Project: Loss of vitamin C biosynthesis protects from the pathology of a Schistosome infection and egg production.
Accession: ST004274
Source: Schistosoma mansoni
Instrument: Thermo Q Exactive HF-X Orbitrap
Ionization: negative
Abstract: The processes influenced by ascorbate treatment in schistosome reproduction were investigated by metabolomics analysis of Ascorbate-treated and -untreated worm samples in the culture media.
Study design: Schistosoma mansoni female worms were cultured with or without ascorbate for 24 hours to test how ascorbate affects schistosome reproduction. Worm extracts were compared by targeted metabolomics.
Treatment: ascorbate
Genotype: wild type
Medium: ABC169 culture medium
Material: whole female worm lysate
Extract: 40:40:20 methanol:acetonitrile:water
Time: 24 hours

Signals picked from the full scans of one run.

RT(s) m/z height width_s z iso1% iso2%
122 157.124 3.9e6 5 - - -
126 94.981 1.0e7 7 - - -
127 87.045 4.8e6 16 - - -
128 114.936 3.7e7 16 - - -
129 147.947 3.1e6 7 - - -
130 98.949 2.8e6 14 - - -
135 114.936 5.5e7 10 - - -
135 129.056 3.3e6 8 - - -
136 135.045 3.8e7 5 - - -
139 114.936 9.3e7 15 - - -
139 116.934 3.6e7 7 - - -
140 123.902 1.0e7 7 - - -
140 205.867 3.1e6 8 - - -
151 123.902 9.5e6 5 - - -
151 87.045 5.5e6 5 - - -
152 114.936 1.5e8 7 - - -
152 116.934 6.0e7 13 - - -
152 147.947 5.9e6 7 - - -
152 165.019 4.7e6 43 - - -
152 127.040 4.7e6 25 - - -
155 116.934 6.9e7 5 - - -
155 203.869 1.2e7 11 - - -
157 94.981 1.6e7 9 - - -
157 127.040 5.3e6 6 1 6 -
157 298.943 4.5e6 6 - - -
157 149.905 4.2e6 16 - - -
159 116.934 1.5e8 9 - - -
159 206.960 5.8e6 16 1 6 41
159 101.061 5.0e6 10 - - -
161 173.950 1.3e7 13 1 3 43
162 114.936 3.4e8 7 1 2 56
162 207.865 6.9e6 9 - - -
163 135.971 3.7e7 3 1 3 8
163 129.092 1.0e7 7 1 6 -
163 130.931 8.2e6 11 - - -
163 294.800 4.6e6 9 1 5 44
163 292.802 3.2e6 8 - - -
163 132.929 3.2e6 11 - - -
164 114.936 4.3e8 5 1 2 45
164 203.869 5.4e7 8 1 2 86
164 123.902 3.4e7 7 1 1 31
164 244.029 1.7e7 7 1 9 3
164 207.012 1.7e7 3 1 22 8
164 147.947 1.0e7 15 1 3 49
164 212.835 7.9e6 10 - - -
164 165.019 7.2e6 17 - - -
164 214.833 6.6e6 11 - - -
164 127.897 3.4e6 11 - - -
164 116.911 2.6e6 5 - - -
165 192.049 1.7e7 6 1 12 3
165 171.103 1.5e7 6 1 10 -
165 333.092 1.2e7 6 1 17 -
165 180.034 5.5e6 6 - - -
165 173.118 3.9e6 5 - - -
165 283.119 3.1e6 5 - - -
165 289.102 3.1e6 6 1 18 -
165 127.076 2.9e6 6 - - -
166 171.012 9.1e7 5 1 6 4
166 185.082 1.7e7 5 1 7 -
166 101.061 1.5e7 12 1 4 -
166 129.056 1.0e7 9 1 5 -
166 145.087 7.8e6 5 - - -
166 554.346 7.1e6 6 1 25 4
166 582.378 5.6e6 6 1 32 7
166 137.024 5.6e6 5 - - -
166 255.088 5.5e6 6 2 22 -
166 199.007 4.7e6 6 - - -
166 239.051 4.1e6 5 - - -
166 149.061 3.9e6 3 - - -
166 139.007 3.8e6 6 - - -
166 187.098 3.6e6 6 - - -
166 163.076 3.5e6 5 - - -
166 195.066 3.3e6 5 - - -
166 157.087 3.3e6 5 - - -
166 199.098 3.0e6 5 - - -
166 113.061 3.0e6 5 - - -
166 242.176 3.0e6 5 - - -
166 277.156 2.9e6 5 - - -
168 248.080 3.2e7 6 2 24 -
168 436.283 1.8e7 5 1 19 2
168 885.551 1.7e7 6 1 53 16
168 480.310 1.5e7 6 1 23 5
168 464.315 6.4e6 5 1 27 -
168 462.299 4.3e6 5 1 23 -
168 506.325 4.2e6 5 1 19 -
168 857.520 3.0e6 5 1 39 21
168 528.309 2.6e6 5 1 35 -
168 249.078 2.6e6 5 - - -
169 87.045 9.0e6 16 - - -
169 838.562 5.3e6 9 1 58 -
169 836.547 3.0e6 8 1 50 -
169 452.279 3.0e6 5 1 20 -
169 810.530 2.8e6 8 1 52 -
170 135.045 2.8e8 10 1 9 -
172 87.045 9.1e6 14 - - -
174 233.105 3.4e6 14 1 12 -
176 117.056 6.1e6 22 - - -
176 131.035 3.3e6 47 1 7 -
177 94.981 1.6e7 18 - - -
177 155.002 9.8e6 24 1 2 4
177 135.945 4.7e6 22 - - -
187 135.045 2.1e8 16 - - -
188 87.045 8.6e6 10 - - -
188 121.030 7.8e6 5 - - -
190 101.061 7.0e6 14 - - -
193 135.075 2.8e6 25 - - -
194 135.016 2.6e6 11 1 8 -
195 117.056 4.7e6 19 - - -
196 111.020 4.3e6 8 1 5 -
197 94.981 1.2e7 15 - - -
198 353.049 2.9e7 17 1 19 4
198 135.971 4.5e6 37 - - -
198 119.035 3.9e6 6 - - -
199 599.320 5.3e7 13 1 30 6
199 111.020 4.3e6 8 - - -
203 571.289 2.7e6 13 1 28 5
204 135.045 3.1e7 5 - - -
209 87.045 9.2e6 8 - - -
209 101.061 3.1e6 9 - - -
210 146.908 2.9e6 8 1 2 46
212 85.030 3.9e6 18 - - -
214 87.045 8.2e6 9 - - -
219 121.030 1.2e7 33 1 7 -
219 87.045 7.1e6 5 - - -
222 87.045 8.6e6 6 - - -
222 85.030 4.9e6 14 - - -
222 101.061 2.9e6 15 - - -
222 384.972 2.8e6 103 - - -
223 87.045 8.7e6 5 1 4 -
223 119.035 6.3e6 29 - - -
226 121.030 1.0e7 10 - - -
227 87.045 9.1e6 5 1 4 -
227 133.992 3.2e6 6 - - -
229 87.045 9.4e6 13 - - -
229 85.030 6.1e6 14 1 3 2
233 129.056 5.7e6 5 - - -
235 133.992 8.7e6 14 1 3 4
237 119.035 7.2e6 16 - - -
237 129.056 5.6e6 5 - - -
238 137.036 1.4e7 23 - - -
238 99.009 6.8e6 78 1 3 -
240 101.061 3.2e6 10 - - -
241 99.009 5.9e6 6 1 3 -
242 85.030 5.9e6 13 - - -
242 131.035 4.7e6 17 - - -
242 176.093 3.4e6 72 - - -
243 128.942 5.6e6 8 - - -
243 117.056 4.8e6 14 - - -
245 134.047 5.0e6 11 1 4 -
249 141.017 6.9e6 6 - - -
250 134.047 5.3e6 11 1 4 -
250 128.035 3.9e6 91 - - -
251 85.030 5.1e6 8 - - -
256 137.036 1.6e7 19 - - -
256 119.035 7.9e6 5 - - -
256 101.061 3.0e6 29 - - -
258 93.046 3.6e6 13 1 4 -
259 119.035 8.3e6 8 - - -
262 128.035 3.5e6 20 - - -
264 119.035 5.6e6 6 - - -
265 141.017 7.2e6 7 - - -
271 119.035 8.1e6 6 - - -
271 87.009 6.6e6 5 - - -
272 87.009 6.0e6 5 - - -
273 87.009 8.8e6 5 - - -
275 87.009 6.9e6 5 - - -
277 87.009 7.5e6 5 1 7 -
279 119.035 7.9e6 12 - - -
280 87.009 1.8e7 6 1 3 -
284 87.009 2.0e7 11 - - -
292 130.087 6.5e6 11 - - -
296 156.991 4.7e6 15 1 4 -
300 164.072 3.6e7 10 1 9 -
300 87.009 2.7e6 13 - - -
304 119.035 1.2e7 9 1 4 4
305 146.966 5.9e6 10 - - -
306 130.087 3.6e7 8 - - -
306 89.024 2.7e6 5 - - -
308 119.035 1.4e7 8 - - -
308 89.024 4.9e6 5 - - -
312 130.087 5.5e7 7 - - -
313 89.024 4.7e7 3 - - -
314 119.035 1.4e7 12 - - -
314 218.103 2.9e6 13 1 8 -
315 89.024 1.5e8 5 1 5 -
315 141.017 1.6e7 9 1 4 -
315 201.026 2.8e6 10 1 7 15
316 148.015 7.2e6 9 - - -
316 142.998 4.1e6 9 1 8 -
316 217.003 2.8e6 10 - - -
317 130.087 1.1e8 5 1 6 -
317 176.093 3.1e7 14 1 7 -
317 89.040 5.1e6 3 - - -
317 156.991 4.4e6 11 1 4 8
319 89.040 2.9e6 7 - - -
320 130.087 1.0e8 3 - - -
320 186.046 1.8e7 8 1 4 -
320 119.035 9.8e6 5 - - -
320 201.038 6.3e6 6 1 5 -
320 171.027 2.7e6 18 - - -
321 89.024 8.1e8 5 1 2 -
321 94.981 1.7e7 5 - - -
321 269.061 3.2e6 9 - - -
322 179.056 3.8e6 7 - - -
323 186.046 2.5e7 3 - - -
323 206.103 5.5e6 9 - - -
323 221.012 3.3e6 6 - - -
324 89.024 1.2e9 5 - - -
328 89.024 1.7e9 5 1 0 -
328 90.028 5.6e7 5 1 1 -
330 87.009 6.2e6 8 - - -
331 89.024 1.7e9 6 1 0 -
331 94.981 4.9e8 7 1 1 4
331 187.042 1.5e8 7 1 6 1
331 90.028 5.4e7 6 1 13 -
331 186.046 3.5e7 7 1 7 25
331 79.957 3.4e7 5 - - -
331 212.951 6.1e6 7 - - -
331 308.048 5.4e6 6 - - -
331 115.021 2.8e6 9 - - -
332 221.012 3.0e6 6 - - -
333 190.969 4.7e6 7 - - -
334 89.024 7.1e8 6 1 3 -
334 136.040 1.4e8 10 1 6 -
334 79.957 3.4e7 7 - - -
334 141.017 1.0e7 17 - - -
334 156.991 2.6e6 17 - - -
336 94.981 2.9e8 6 - - -
336 405.054 6.4e6 8 - - -
336 293.028 5.1e6 10 - - -
336 333.080 4.5e6 8 - - -
336 355.062 3.6e6 6 - - -
337 237.091 2.4e8 6 - - -
337 79.957 6.8e6 5 - - -
338 94.981 1.3e8 6 - - -
338 130.087 1.6e7 10 - - -
339 89.024 2.9e8 6 - - -
339 255.233 1.6e7 106 - - -
339 239.087 1.5e7 7 - - -
339 148.044 7.9e6 19 - - -
340 116.072 8.9e6 5 - - -
340 189.040 6.9e6 5 - - -
341 497.172 6.5e6 12 - - -
341 203.083 3.8e6 19 - - -
342 128.035 6.9e7 8 1 4 1
342 119.035 1.3e7 34 1 4 -
342 238.089 2.7e6 9 1 14 63
343 237.091 4.7e8 7 1 9 5
343 475.190 1.4e7 9 1 16 9
345 238.091 2.9e6 8 1 13 59
346 128.035 5.8e7 6 - - -
346 105.019 1.2e7 9 1 3 -
346 237.024 4.5e6 10 1 8 -
347 189.041 3.6e7 8 1 7 1
347 195.061 8.3e6 8 - - -
347 233.017 5.2e6 6 - - -
347 179.056 3.7e6 8 - - -
348 94.981 7.6e6 8 - - -
350 89.024 8.6e7 11 - - -
351 89.024 7.8e7 5 - - -
351 233.017 2.8e7 6 - - -
351 226.997 1.6e7 6 1 7 2
351 114.056 1.1e7 6 - - -
351 235.014 8.8e6 6 - - -
351 256.059 6.8e6 9 1 8 33
351 78.919 3.0e6 6 - - -
351 80.917 2.8e6 6 - - -
353 135.030 7.4e6 8 1 4 -
353 155.002 2.7e6 20 - - -
353 171.066 2.7e6 9 1 10 -
354 295.050 3.3e6 14 1 11 35
355 114.056 2.9e7 3 - - -
355 228.994 4.8e6 29 - - -
355 92.928 4.2e6 15 - - -
355 94.925 2.9e6 14 - - -
356 226.997 1.5e7 9 - - -
356 235.014 8.6e6 25 - - -
356 151.026 3.1e6 14 1 7 7
357 227.017 2.8e6 14 - - -
357 384.972 2.6e6 35 1 10 -
358 96.970 7.6e6 11 - - -
359 233.017 2.6e7 9 - - -
359 307.112 2.7e6 15 1 18 -
361 89.024 5.6e7 5 - - -
361 116.072 1.5e7 7 - - -
363 89.025 4.9e7 5 - - -
366 114.056 2.2e8 7 1 7 -
366 116.072 2.5e7 8 - - -
368 114.056 2.7e8 8 - - -
368 89.024 4.2e7 14 - - -
368 233.017 1.8e7 14 - - -
371 114.078 5.0e6 6 - - -
372 114.054 3.6e6 16 - - -
373 115.059 2.0e7 5 - - -
374 116.072 3.8e7 6 1 4 1
376 116.072 3.5e7 16 1 5 -
376 165.019 8.5e6 43 1 8 -
376 148.015 7.3e6 23 - - -
376 215.006 4.4e6 37 - - -
376 142.999 3.9e6 17 1 7 -
376 135.971 3.1e6 42 - - -
376 208.986 2.7e6 34 1 6 30
378 114.056 4.6e8 11 1 0 -
378 115.059 2.5e7 10 1 2 -
379 237.092 5.4e7 9 - - -
379 155.002 4.4e6 23 - - -
381 89.024 2.8e7 8 - - -
381 170.833 2.8e6 15 - - -
383 142.999 2.8e6 10 - - -
384 237.092 6.9e7 7 1 9 4
384 128.035 1.6e7 22 - - -
384 168.836 2.6e6 14 - - -
387 89.025 2.3e7 3 - - -
387 180.067 3.7e6 19 - - -
387 497.172 2.8e6 12 1 17 9
388 141.017 1.3e7 6 - - -
389 89.025 2.5e7 7 - - -
389 119.035 1.2e7 17 - - -
390 114.056 8.0e7 17 1 5 -
391 89.025 2.4e7 8 - - -
392 89.024 2.5e7 10 - - -
392 256.060 3.6e6 17 1 8 28
396 141.017 2.2e7 25 1 3 -
396 170.833 1.3e7 34 - - -
396 168.836 8.5e6 33 - - -
396 217.003 5.1e6 22 1 5 -
396 201.026 4.9e6 19 1 5 13
397 215.033 1.0e7 19 1 6 31
397 156.991 5.1e6 23 1 4 -
398 89.025 2.4e7 13 - - -
403 180.067 1.7e7 11 1 9 1
404 119.035 1.4e7 16 - - -
404 233.017 8.4e6 5 - - -
405 189.041 1.3e7 7 1 6 1
405 195.061 2.9e6 7 - - -
407 89.025 2.0e7 6 - - -
409 172.830 6.1e6 33 1 8 38
411 181.072 3.4e6 8 - - -
415 89.024 1.7e7 6 - - -
415 119.035 1.2e7 6 - - -
415 217.048 6.5e6 13 1 6 30
416 114.056 3.0e7 27 - - -
416 233.017 1.0e7 11 - - -
417 135.971 2.6e6 9 - - -
419 226.997 6.5e6 63 - - -
421 89.024 1.8e7 15 - - -
424 215.033 4.7e7 8 - - -
425 89.024 1.5e7 5 - - -
425 242.080 6.2e6 7 - - -
425 105.019 6.1e6 6 1 2 -
430 88.040 1.5e7 5 1 2 -
432 155.002 1.2e7 31 1 2 -
432 135.971 2.6e6 23 - - -
433 88.040 9.5e7 5 - - -
436 130.051 3.5e6 8 1 4 -
437 135.030 7.4e6 8 1 4 -
438 88.040 1.8e8 3 1 3 -
438 141.017 8.9e6 23 - - -
439 121.030 1.4e7 5 - - -
441 242.080 3.2e7 12 1 8 1
441 316.117 2.3e7 11 1 10 2
441 345.143 4.4e6 10 1 17 -
442 88.040 3.0e8 5 1 0 -
442 118.051 2.7e7 11 1 4 -
444 367.106 6.1e6 11 1 16 4
444 179.056 5.5e6 31 1 8 -
444 292.072 4.7e6 12 1 10 29
445 88.040 3.8e8 5 1 0 -
445 215.033 6.9e7 23 1 6 32
445 89.024 1.2e7 19 - - -
445 268.104 2.6e6 10 1 11 -
447 88.040 3.9e8 9 1 0 -
447 89.044 1.2e7 11 - - -
449 88.040 3.6e8 8 1 2 -
449 166.023 7.6e6 16 - - -
450 114.056 1.6e7 18 - - -
450 255.233 1.2e7 25 - - -
453 175.025 8.1e6 5 - - -
454 166.023 1.2e7 5 - - -
455 121.029 4.2e7 16 - - -
456 145.062 6.3e7 3 - - -
456 233.017 8.0e6 10 - - -
457 96.970 4.6e6 11 - - -
459 145.062 8.7e7 10 1 0 1
459 146.065 4.2e6 10 1 14 -
459 127.051 3.5e6 10 1 5 -
461 132.868 2.9e6 12 - - -
462 165.019 1.8e8 12 1 8 1
462 155.002 1.3e7 25 1 2 4
462 141.017 6.4e6 14 - - -
463 121.029 4.6e7 8 1 6 -
463 347.072 3.7e6 10 1 10 -
465 88.040 4.7e7 15 - - -
466 166.029 6.6e7 10 1 3 4
466 124.007 4.8e6 10 - - -
466 123.902 2.7e6 30 - - -
467 175.025 5.3e7 12 - - -
467 74.025 2.8e6 6 - - -
468 540.054 1.5e7 18 1 16 4
468 662.102 4.7e6 11 1 21 6
